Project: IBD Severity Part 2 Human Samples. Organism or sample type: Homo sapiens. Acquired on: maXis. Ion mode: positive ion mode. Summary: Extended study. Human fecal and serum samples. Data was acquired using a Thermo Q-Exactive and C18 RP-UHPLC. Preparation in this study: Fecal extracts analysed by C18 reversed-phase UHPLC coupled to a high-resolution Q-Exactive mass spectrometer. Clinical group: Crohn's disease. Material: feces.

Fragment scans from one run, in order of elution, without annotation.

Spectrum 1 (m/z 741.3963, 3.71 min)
#m/e	Rel. Int.
297.088	3
470.731	3
575.560	4
622.025	6
644.014	4
645.564	4
741.387	100

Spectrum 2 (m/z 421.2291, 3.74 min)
#m/e	Rel. Int.
89.061	35
110.071	24
130.049	18
134.094	17
141.025	18
166.088	17
229.152	22
257.056	17
257.208	18
288.928	19
331.213	19
349.184	19
396.692	18
418.214	64
418.716	100
419.216	59

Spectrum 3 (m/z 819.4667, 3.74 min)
#m/e	Rel. Int.
101.060	1
622.025	2
638.890	2
663.152	1
819.458	100

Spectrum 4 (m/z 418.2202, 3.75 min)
#m/e	Rel. Int.
123.084	5
191.039	6
250.117	8
251.091	6
257.134	10
293.148	13
294.158	30
296.140	5
323.256	6
396.197	12
409.190	5
418.217	100

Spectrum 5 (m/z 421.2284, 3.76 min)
#m/e	Rel. Int.
89.061	98
162.922	41
180.101	55
191.080	48
195.060	37
233.062	43
294.159	100
295.161	48
314.206	48
318.857	48
341.123	41
342.048	36
360.157	55
364.173	41
418.225	85
418.717	77
419.233	64

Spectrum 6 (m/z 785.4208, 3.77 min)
#m/e	Rel. Int.
86.100	4
553.086	5
627.065	4
655.531	4
785.416	100

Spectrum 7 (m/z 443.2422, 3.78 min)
#m/e	Rel. Int.
86.098	3
89.064	1
133.086	2
152.107	1
172.092	1
180.101	1
195.115	1
320.198	1
321.120	1
321.205	6
323.207	1
393.204	1
418.222	2
422.226	1
437.238	2
440.227	14
440.732	11
441.228	4
443.237	100

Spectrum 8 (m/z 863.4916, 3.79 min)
#m/e	Rel. Int.
197.122	2
241.070	6
390.216	3
474.096	3
563.107	2
683.448	2
778.412	2
863.480	100

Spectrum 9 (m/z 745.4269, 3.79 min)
#m/e	Rel. Int.
124.077	8
129.058	10
215.142	5
581.775	5
644.009	10
745.418	100

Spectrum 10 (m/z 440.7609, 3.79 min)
#m/e	Rel. Int.
86.097	77
116.069	94
244.023	79
299.143	81
321.205	67
337.112	65
361.184	91
418.212	66
437.242	100

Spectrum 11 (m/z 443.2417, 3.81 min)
#m/e	Rel. Int.
84.083	4
89.064	6
140.993	2
181.022	4
185.166	3
231.128	2
301.167	3
320.203	3
321.205	16
322.201	3
346.946	3
353.157	3
369.082	3
405.217	3
418.213	4
440.226	15
440.731	3
441.236	3
441.741	3
443.237	100

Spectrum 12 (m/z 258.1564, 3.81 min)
#m/e	Rel. Int.
110.063	6
134.085	36
141.089	12
147.094	6
151.008	9
158.925	6
163.005	7
164.096	100
188.035	9
193.015	5
220.013	5
229.037	8

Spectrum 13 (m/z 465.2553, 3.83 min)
#m/e	Rel. Int.
70.066	1
89.062	2
107.075	1
133.088	2
156.079	1
166.092	2
177.112	1
180.105	1
208.131	1
309.211	1
318.147	1
324.935	1
345.143	1
349.193	1
389.921	1
437.238	1
440.222	1
440.728	1
462.239	13
462.743	11
463.241	3
465.250	100

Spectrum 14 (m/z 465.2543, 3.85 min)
#m/e	Rel. Int.
86.100	5
89.061	11
110.068	5
131.074	4
133.088	18
234.123	3
346.220	3
358.093	4
359.331	3
360.872	3
384.043	3
462.243	9
462.745	15
465.248	100

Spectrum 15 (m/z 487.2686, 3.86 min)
#m/e	Rel. Int.
89.060	1
124.078	1
133.086	2
180.101	1
182.080	1
215.136	1
245.190	1
304.139	1
344.906	1
360.207	1
393.212	2
482.169	1
484.252	13
484.757	7
485.166	1
487.263	100

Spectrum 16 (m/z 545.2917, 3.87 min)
#m/e	Rel. Int.
133.086	9
180.103	9
215.141	7
229.154	7
303.180	8
309.156	5
331.175	6
353.109	8
542.241	6
543.286	16
545.285	100

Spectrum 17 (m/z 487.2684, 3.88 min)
#m/e	Rel. Int.
86.098	2
89.060	1
129.111	1
133.087	2
136.084	2
144.078	2
243.132	1
260.159	1
301.155	2
307.677	1
323.137	1
349.184	1
357.349	1
380.126	1
435.100	1
449.241	1
478.275	1
481.277	1
484.255	10
484.753	10
485.259	3
487.262	100

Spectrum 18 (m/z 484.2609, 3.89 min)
#m/e	Rel. Int.
89.061	14
120.084	19
155.113	15
180.101	29
187.109	11
229.149	10
287.113	13
291.176	13
303.172	17
317.158	12
331.127	13
358.152	36
425.156	10
449.228	10
466.209	12
482.170	11
482.225	16
482.265	12
484.257	100

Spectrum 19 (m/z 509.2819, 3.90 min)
#m/e	Rel. Int.
86.098	1
87.045	1
124.081	1
133.091	1
166.088	1
180.106	1
253.132	2
303.170	1
318.191	1
386.365	1
393.213	1
394.118	1
396.236	1
437.249	1
438.243	1
442.994	1
445.205	1
467.173	1
506.273	5
506.767	5
507.274	2
509.276	100

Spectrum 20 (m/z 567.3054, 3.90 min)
#m/e	Rel. Int.
133.086	6
153.055	5
177.108	5
180.101	3
187.146	4
219.137	4
241.134	3
264.041	3
301.107	3
303.172	4
305.159	5
311.163	3
339.169	14
421.125	3
448.127	3
564.295	9
564.779	8
565.300	8
565.356	3
565.799	3
567.300	100

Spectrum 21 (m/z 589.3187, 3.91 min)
#m/e	Rel. Int.
133.096	6
177.116	5
299.143	4
303.167	5
456.744	4
532.200	4
563.766	4
586.052	6
586.299	8
586.808	13
587.307	17
587.809	5
589.311	100

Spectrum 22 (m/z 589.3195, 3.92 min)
#m/e	Rel. Int.
133.089	4
177.086	2
177.113	4
329.151	3
363.097	2
468.215	3
491.023	2
586.301	15
586.801	5
587.306	14
587.819	2
589.313	100

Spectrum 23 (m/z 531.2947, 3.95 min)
#m/e	Rel. Int.
143.121	1
156.079	1
180.102	2
200.140	1
201.128	1
239.155	2
262.932	2
302.159	2
303.162	1
349.182	2
360.195	1
481.272	2
505.171	3
528.280	5
528.782	8
529.214	2
529.275	2
531.290	100

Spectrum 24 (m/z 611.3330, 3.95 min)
#m/e	Rel. Int.
89.060	4
133.086	3
229.156	2
243.134	3
430.713	3
532.580	3
608.311	7
608.831	2
609.323	13
609.821	5
611.325	100

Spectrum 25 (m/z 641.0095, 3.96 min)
#m/e	Rel. Int.
550.141	22
602.027	100
608.962	31
611.323	52
619.305	76
619.817	36
620.310	41
620.821	24
622.030	46

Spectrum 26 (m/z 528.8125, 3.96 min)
#m/e	Rel. Int.
89.063	100
144.077	88
166.090	56
177.115	86
333.118	52
367.238	51
405.205	81
426.171	78
440.192	65
444.917	57
476.726	50
480.151	61
505.174	89
526.277	51

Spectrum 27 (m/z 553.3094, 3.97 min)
#m/e	Rel. Int.
89.063	4
120.085	5
166.087	3
180.108	5
303.163	3
304.174	4
393.204	3
433.183	3
473.310	3
499.132	3
501.250	3
505.002	3
550.303	7
550.797	6
553.301	100

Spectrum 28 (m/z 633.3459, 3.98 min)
#m/e	Rel. Int.
133.087	9
177.114	3
294.168	3
459.279	3
476.558	3
622.029	3
630.262	4
630.333	9
630.828	12
631.328	6
633.338	100

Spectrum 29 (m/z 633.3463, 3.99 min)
#m/e	Rel. Int.
133.087	5
263.144	2
305.157	5
399.090	2
437.233	2
486.042	2
613.342	2
617.223	2
623.361	2
630.328	17
630.830	7
631.348	7
633.338	100

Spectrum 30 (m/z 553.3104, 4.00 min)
#m/e	Rel. Int.
89.061	7
133.085	9
135.097	6
177.118	20
236.140	6
248.142	13
288.144	6
350.159	6
378.740	8
381.147	5
390.195	6
402.664	5
495.732	5
550.288	17
550.792	7
553.303	100

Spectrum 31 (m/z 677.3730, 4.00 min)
#m/e	Rel. Int.
89.061	9
303.175	13
545.273	5
674.348	14
674.856	8
674.906	6
675.354	8
677.363	100

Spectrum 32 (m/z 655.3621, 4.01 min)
#m/e	Rel. Int.
89.061	6
133.085	9
166.090	3
177.116	4
221.136	4
303.172	4
305.156	4
344.198	6
349.171	5
351.073	4
419.229	4
448.665	4
468.745	5
544.835	3
613.756	3
645.356	3
652.339	18
652.852	16
653.271	4
653.345	6
653.843	3
655.353	100

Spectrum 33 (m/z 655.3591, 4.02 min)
#m/e	Rel. Int.
86.101	2
89.060	3
133.088	3
174.071	2
177.116	2
215.147	2
217.106	2
221.110	2
305.164	2
391.182	2
395.227	2
419.233	2
517.709	2
593.198	2
646.772	2
652.347	12
652.839	8
653.217	2
653.275	2
653.343	13
653.847	3
655.352	100

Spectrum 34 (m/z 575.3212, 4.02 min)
#m/e	Rel. Int.
101.059	6
180.101	4
303.171	6
350.900	7
357.197	4
423.159	6
425.100	5
572.800	9
575.316	100

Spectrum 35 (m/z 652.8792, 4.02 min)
#m/e	Rel. Int.
89.060	52
133.086	100
153.057	27
173.080	39
303.171	27
552.395	27
564.096	38
644.349	34

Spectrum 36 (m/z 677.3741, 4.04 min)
#m/e	Rel. Int.
89.061	4
133.087	9
166.087	3
177.113	3
201.107	2
243.126	3
287.147	3
349.184	3
371.181	2
375.206	2
481.268	2
622.031	4
632.875	2
640.993	3
656.185	3
674.354	14
674.860	8
675.281	4
675.358	13
675.867	3
677.365	100

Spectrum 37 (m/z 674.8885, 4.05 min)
#m/e	Rel. Int.
89.062	66
133.088	58
177.116	100
239.148	42
243.118	40
349.182	44
375.202	52
387.161	54
464.885	32
526.285	31
582.781	31
615.193	42
629.872	38

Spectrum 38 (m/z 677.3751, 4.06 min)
#m/e	Rel. Int.
89.061	87
133.089	100
177.113	56
219.125	25
252.129	18
305.160	28
327.199	20
328.093	17
349.186	21
393.203	17
415.257	20
437.229	21
507.273	17
601.857	17
622.035	31
674.346	82
674.852	38
675.356	55
675.492	16

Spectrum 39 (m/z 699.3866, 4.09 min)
#m/e	Rel. Int.
89.055	21
131.072	15
133.087	51
173.080	16
175.096	10
177.116	17
261.131	23
265.163	18
331.170	21
367.215	11
371.204	13
401.221	12
437.236	18
504.280	12
525.279	16
622.034	18
644.009	100
696.362	40
696.873	26
697.377	20

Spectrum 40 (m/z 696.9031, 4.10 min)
#m/e	Rel. Int.
87.044	27
89.060	79
90.976	39
133.086	88
177.115	100
221.137	44
261.121	28
393.194	31
481.260	31
504.883	27
594.794	36
633.291	32

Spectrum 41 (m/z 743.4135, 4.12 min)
#m/e	Rel. Int.
133.087	7
177.110	7
243.121	4
305.162	7
331.182	5
349.186	5
416.212	4
550.815	4
622.034	7
623.298	5
641.872	4
644.006	9
734.416	4
740.390	9
740.901	16
741.400	5
743.404	100

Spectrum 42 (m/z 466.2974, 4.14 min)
#m/e	Rel. Int.
93.076	4
110.071	8
156.076	8
177.068	5
180.101	10
211.126	6
215.112	6
243.140	6
285.160	21
286.170	5
327.148	4
343.167	28
344.174	100
345.174	10
402.272	4
421.194	5

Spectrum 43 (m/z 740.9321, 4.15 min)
#m/e	Rel. Int.
133.085	55
219.124	29
375.206	33
393.213	41
397.452	28
472.263	26
503.307	29
596.599	26
630.218	31
644.009	100
672.780	28
713.939	27

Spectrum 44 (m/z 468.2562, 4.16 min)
#m/e	Rel. Int.
84.083	8
110.074	5
120.081	4
121.102	5
124.077	6
125.086	6
156.080	13
179.098	4
182.092	6
212.135	5
232.107	4
271.148	5
282.151	5
285.161	12
286.166	5
343.164	22
344.175	100
345.176	25
346.181	8
347.167	6
466.286	7
468.253	9

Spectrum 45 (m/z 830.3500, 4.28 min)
#m/e	Rel. Int.
124.077	5
171.101	3
180.103	48
181.106	7
303.172	100
304.176	37
305.177	6
403.098	13
528.176	19
529.192	8
644.012	5
695.272	4
827.285	3

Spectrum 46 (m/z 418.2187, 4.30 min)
#m/e	Rel. Int.
106.070	6
109.100	5
120.080	6
121.088	5
123.063	6
124.076	9
125.083	5
131.089	5
138.095	4
166.088	11
180.059	4
235.126	13
249.139	11
293.133	5
294.076	4
294.136	100
295.142	24

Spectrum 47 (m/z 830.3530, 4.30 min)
#m/e	Rel. Int.
80.954	3
180.104	46
301.149	3
303.171	100
304.174	17
403.093	10
528.174	17
529.183	4
620.769	4
622.042	5
644.000	4
644.039	4

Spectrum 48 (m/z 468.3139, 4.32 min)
#m/e	Rel. Int.
83.061	9
91.056	7
93.047	12
95.086	9
109.103	16
110.073	100
111.053	8
124.077	12
156.077	54
157.084	13
173.118	7
180.103	42
193.101	7
207.115	11
297.180	8
303.146	8
341.157	10
342.154	12
343.159	9
344.168	8
422.302	49
423.300	9

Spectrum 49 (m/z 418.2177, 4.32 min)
#m/e	Rel. Int.
85.030	9
144.083	7
154.071	5
166.090	15
258.094	5
263.077	8
274.893	7
293.128	11
294.138	100
295.140	19
383.995	5

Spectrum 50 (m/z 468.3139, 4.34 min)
#m/e	Rel. Int.
83.060	5
93.046	9
95.062	10
97.067	5
110.072	100
124.076	9
125.099	7
130.064	5
156.078	56
157.082	18
180.102	15
193.100	4
207.116	7
278.221	7
328.118	7
345.147	5
346.132	6
422.302	43
423.301	10
424.311	4
425.322	5
468.308	97

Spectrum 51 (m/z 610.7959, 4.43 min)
#m/e	Rel. Int.
124.074	10
303.172	18
304.172	12
365.149	100
366.152	11
421.188	11
451.819	9
489.222	20
490.226	44
506.198	9
534.020	11
563.034	9
569.312	18
591.349	9

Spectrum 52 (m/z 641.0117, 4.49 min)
#m/e	Rel. Int.
147.076	33
147.113	32
303.174	32
534.077	28
559.102	25
602.023	100
613.224	26
639.363	48

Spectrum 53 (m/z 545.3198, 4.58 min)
#m/e	Rel. Int.
124.080	7
130.083	6
166.088	6
177.055	7
271.146	41
297.160	47
298.168	12
322.939	6
327.162	5
344.168	8
406.208	30
418.233	6
419.215	9
420.227	14
421.237	100
422.240	36
435.158	6
532.161	5
545.312	29

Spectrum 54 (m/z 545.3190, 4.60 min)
#m/e	Rel. Int.
180.105	5
271.143	16
272.147	9
297.162	26
298.169	10
299.172	6
404.198	4
406.215	12
407.212	3
419.219	11
420.227	22
421.238	100
422.241	13
423.246	3
439.019	4
442.936	3
543.292	3
543.418	3

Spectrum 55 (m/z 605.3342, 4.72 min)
#m/e	Rel. Int.
124.078	15
166.089	8
180.104	100
181.108	8
182.080	12
287.152	5
301.155	10
303.135	6
303.172	65
317.151	8
343.161	7
347.160	8
348.165	7
357.182	17
377.421	7
426.239	5
481.256	5
484.247	9
605.332	5

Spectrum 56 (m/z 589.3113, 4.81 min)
#m/e	Rel. Int.
299.138	8
301.155	5
333.186	4
334.189	3
343.167	17
346.192	10
348.208	12
349.212	5
392.199	12
406.214	17
407.220	5
421.239	19
422.239	6
438.204	4
447.218	7
448.222	3
462.205	3
464.218	100
465.227	67
466.232	60
467.238	24
589.303	18

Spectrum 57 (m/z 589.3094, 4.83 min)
#m/e	Rel. Int.
299.138	12
301.158	7
333.186	6
343.167	15
346.193	12
348.208	29
349.211	7
392.197	16
393.197	3
405.206	8
406.215	20
421.238	26
422.240	7
438.204	5
447.216	10
448.216	4
450.203	4
464.219	100
465.225	99
466.232	65
467.239	22
468.245	4

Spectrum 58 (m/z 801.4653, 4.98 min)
#m/e	Rel. Int.
80.953	4
148.112	5
180.103	22
181.105	6
209.126	15
291.172	11
303.172	89
304.174	18
374.206	20
375.208	8
387.214	15
499.294	23
500.295	6
511.290	100
512.293	39
595.330	5
648.701	3
676.370	5
677.365	5
678.381	5

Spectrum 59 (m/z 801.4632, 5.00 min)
#m/e	Rel. Int.
148.113	9
180.103	24
181.103	7
209.126	19
291.168	4
301.159	4
303.170	98
304.179	22
305.176	6
374.205	26
387.216	29
388.215	9
499.290	20
500.313	6
501.291	5
511.293	100
512.290	24
513.297	8
622.037	4
676.375	21
677.366	4
678.372	4

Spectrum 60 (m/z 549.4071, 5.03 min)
#m/e	Rel. Int.
166.085	5
177.171	4
180.100	8
181.112	4
187.085	5
217.113	4
299.986	4
303.176	5
342.681	5
411.222	6
447.245	19
468.204	5
497.064	4
507.322	4
527.200	14
549.401	100

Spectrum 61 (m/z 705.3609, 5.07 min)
#m/e	Rel. Int.
290.104	17
303.169	4
323.694	4
343.167	78
344.176	18
415.188	7
416.199	7
458.200	4
466.234	13
467.245	13
468.244	5
483.182	5
558.274	5
591.318	100
592.324	34
593.325	19
644.015	7

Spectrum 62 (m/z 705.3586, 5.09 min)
#m/e	Rel. Int.
83.022	6
290.101	19
343.167	77
344.170	15
345.172	6
415.195	12
466.233	14
467.239	18
499.262	4
551.206	6
591.317	100
592.322	38
593.328	22
594.326	6
622.027	7
644.006	16
645.016	6
669.187	5

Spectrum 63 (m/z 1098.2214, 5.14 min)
#m/e	Rel. Int.
477.190	15
644.010	100
645.012	15
646.012	2
